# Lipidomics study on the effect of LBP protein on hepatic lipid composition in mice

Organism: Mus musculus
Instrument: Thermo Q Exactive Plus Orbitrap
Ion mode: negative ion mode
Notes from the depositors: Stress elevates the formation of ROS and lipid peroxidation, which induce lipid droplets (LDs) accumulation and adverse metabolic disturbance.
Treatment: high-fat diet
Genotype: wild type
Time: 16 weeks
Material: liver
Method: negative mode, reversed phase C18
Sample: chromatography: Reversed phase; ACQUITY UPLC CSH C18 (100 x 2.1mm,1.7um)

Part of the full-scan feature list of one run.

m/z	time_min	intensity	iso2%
207.3995	9.52	8.8e4	-
821.5453	9.52	8.8e4	-
214.9498	9.52	7.4e4	-
307.1893	9.52	6.8e4	-
257.1011	9.52	5.7e4	-
958.5273	9.54	2.6e5	-
1498.0736	9.54	2.4e5	-
768.5518	9.54	2.1e5	-
215.0196	9.54	2.0e5	-
880.5368	9.54	1.7e5	-
1026.5166	9.54	1.7e5	-
801.5591	9.54	1.7e5	-
846.5636	9.54	1.0e5	-
299.2204	9.54	8.0e4	-
814.4969	9.56	2.9e5	-
918.4644	9.56	2.7e5	-
844.4617	9.56	2.1e5	-
912.4504	9.56	1.6e5	-
845.5597	9.56	1.1e5	-
221.1527	9.56	7.3e4	-
312.2241	9.56	6.5e4	-
946.5741	9.59	1.7e5	-
387.1116	9.59	1.4e5	-
535.4692	9.59	7.7e4	-
341.1066	9.59	7.3e4	-
281.1738	9.59	5.3e4	-
271.0053	9.59	4.7e4	-
1452.8489	9.61	3.2e5	51
844.5055	9.61	1.6e5	-
844.5575	9.61	1.1e5	-
208.0630	9.61	5.4e4	-
990.5611	9.63	3.3e5	-
976.5464	9.63	2.1e5	-
1494.8206	9.63	1.1e5	-
1058.5485	9.63	9.7e4	-
243.0856	9.63	5.5e4	-
205.0236	9.63	5.0e4	-
223.9765	9.63	4.2e4	-
870.4767	9.66	2.7e5	-
600.5172	9.66	2.0e5	-
886.4495	9.66	1.9e5	-
866.5872	9.66	1.5e5	-
954.4361	9.66	1.3e5	-
825.4931	9.66	1.1e5	-
824.4809	9.66	1.1e5	-
1482.0415	9.66	6.7e4	-
590.4881	9.66	5.9e4	-
830.4883	9.66	4.7e4	-
275.1117	9.66	3.9e4	-
798.4781	9.68	2.9e5	38
1012.4677	9.68	2.4e5	-
938.4645	9.68	2.0e5	-
682.4233	9.68	1.6e5	-
1006.4515	9.68	1.2e5	-
866.4643	9.68	1.1e5	-
934.4508	9.68	8.9e4	-
1080.4552	9.68	8.3e4	-
840.5158	9.68	6.8e4	-
954.5357	9.68	6.7e4	-
377.0831	9.68	6.1e4	-
846.5203	9.68	4.2e4	-
559.4694	9.70	3.0e5	-
558.4615	9.70	2.7e5	-
585.4822	9.70	1.3e5	-
333.1330	9.70	1.2e5	-
294.9512	9.70	1.1e5	-
745.4797	9.70	1.1e5	-
299.9169	9.70	1.0e5	-
402.8824	9.70	7.0e4	-
215.0303	9.70	6.0e4	-
903.5099	9.70	5.9e4	-
271.1169	9.70	5.9e4	-
404.8793	9.70	5.6e4	-
215.0236	9.70	5.6e4	-
918.5439	9.70	4.4e4	-
384.9327	9.73	3.4e5	-
310.9288	9.73	2.6e5	-
304.9121	9.73	1.2e5	-
226.9640	9.73	1.2e5	-
247.8079	9.73	1.0e5	-
362.9385	9.73	1.0e5	-
530.8626	9.73	9.9e4	-
320.8840	9.73	9.7e4	-
455.0990	9.73	6.4e4	-
384.8588	9.73	6.3e4	-
372.8988	9.73	5.1e4	-
468.8933	9.73	4.8e4	-
289.8834	9.73	4.7e4	-
279.8549	9.73	4.7e4	-
939.5348	9.73	4.2e4	-
592.8332	9.73	4.2e4	-
672.5196	9.73	4.1e4	-
325.8599	9.73	3.9e4	-
394.8879	9.75	3.7e5	-
242.9416	9.75	3.5e5	-
378.9158	9.75	3.2e5	-
748.5247	9.75	2.9e5	-
452.9199	9.75	2.4e5	-
446.9027	9.75	2.2e5	-
520.9066	9.75	1.6e5	-
514.8899	9.75	1.5e5	-
799.5453	9.75	1.3e5	-
254.9151	9.75	1.1e5	-
1478.8633	9.75	1.0e5	-
588.8946	9.75	9.6e4	-
276.7971	9.75	7.7e4	-
374.9038	9.75	7.7e4	-
582.8773	9.75	7.3e4	-
435.8910	9.75	7.3e4	-
388.8716	9.75	6.9e4	-
238.9298	9.75	6.9e4	-
508.8725	9.75	6.1e4	-
322.9018	9.75	6.0e4	-
400.9062	9.75	5.6e4	-
786.5603	9.75	5.5e4	-
436.8747	9.75	5.5e4	-
368.8869	9.75	5.5e4	-
598.8505	9.75	5.0e4	-
371.8984	9.75	4.4e4	-
752.5195	9.77	2.7e5	-
824.5410	9.77	1.2e5	-
211.8808	9.77	1.0e5	-
440.8857	9.77	7.9e4	-
288.9343	9.77	7.8e4	-
650.8632	9.77	4.8e4	-
219.8433	9.77	4.2e4	-
240.8688	9.77	3.9e4	-
968.4804	9.80	3.5e5	23
906.5801	9.80	2.5e5	-
1452.8500	9.80	2.0e5	-
1036.4686	9.80	1.5e5	-
962.4645	9.80	1.5e5	-
560.4736	9.80	1.0e5	-
890.4647	9.80	9.0e4	-
1104.4530	9.80	7.1e4	-
456.8585	9.80	6.1e4	-
524.8451	9.80	5.8e4	-
958.4524	9.80	5.7e4	-
215.0626	9.80	4.6e4	-
346.0154	9.80	4.6e4	-
822.4780	9.82	1.7e5	-
952.5442	9.82	1.7e5	-
894.4770	9.82	1.7e5	-
910.4476	9.82	1.1e5	-
492.3590	9.82	1.0e5	-
978.4348	9.82	8.9e4	-
848.4816	9.82	7.7e4	-
1021.5246	9.82	6.0e4	-
1023.5342	9.84	2.2e5	-
506.3324	9.84	4.5e4	-
223.0957	9.84	4.2e4	-
1024.5176	9.86	2.6e5	-
1714.1797	9.86	1.6e5	-
214.9981	9.86	1.2e5	-
939.5470	9.86	7.6e4	-
214.9500	9.86	7.3e4	-
289.1273	9.86	6.2e4	-
241.1789	9.86	5.7e4	-
282.2499	9.86	4.1e4	-
225.9581	9.86	4.1e4	-
239.9474	9.86	4.0e4	-
936.5444	9.89	3.1e5	-
1712.1738	9.89	2.5e5	-
930.5484	9.89	2.4e5	-
1076.5299	9.89	2.4e5	-
219.8974	9.89	2.0e5	-
962.5481	9.89	2.0e5	-
1092.5048	9.89	1.9e5	-
219.6534	9.89	1.8e5	-
1150.5343	9.89	1.7e5	-
960.4931	9.89	1.5e5	-
1004.5330	9.89	1.5e5	73
895.5778	9.89	1.4e5	-
992.5664	9.89	1.3e5	-
1144.5171	9.89	1.3e5	-
1781.1653	9.89	1.3e5	-
1030.5347	9.89	1.1e5	-
1212.5031	9.89	1.0e5	-
343.2465	9.89	9.9e4	-
361.1609	9.89	9.8e4	-
972.5894	9.89	9.5e4	-
1160.4922	9.89	9.1e4	-
1060.5555	9.89	8.6e4	-
1065.5207	9.89	7.8e4	-
309.1688	9.89	6.7e4	-
255.1947	9.89	6.2e4	-
253.1789	9.89	6.1e4	-
1137.5001	9.89	5.9e4	-
227.1633	9.89	4.2e4	-
858.5228	9.91	3.2e5	-
271.1896	9.91	8.5e4	-
1072.5187	9.91	8.3e4	-
998.5348	9.91	7.6e4	-
215.9858	9.91	6.3e4	-
296.2291	9.91	4.1e4	-
491.3560	9.93	2.7e5	-
842.5870	9.93	2.3e5	-
562.4890	9.93	1.3e5	-
699.4741	9.93	1.1e5	-
852.4659	9.93	1.1e5	-
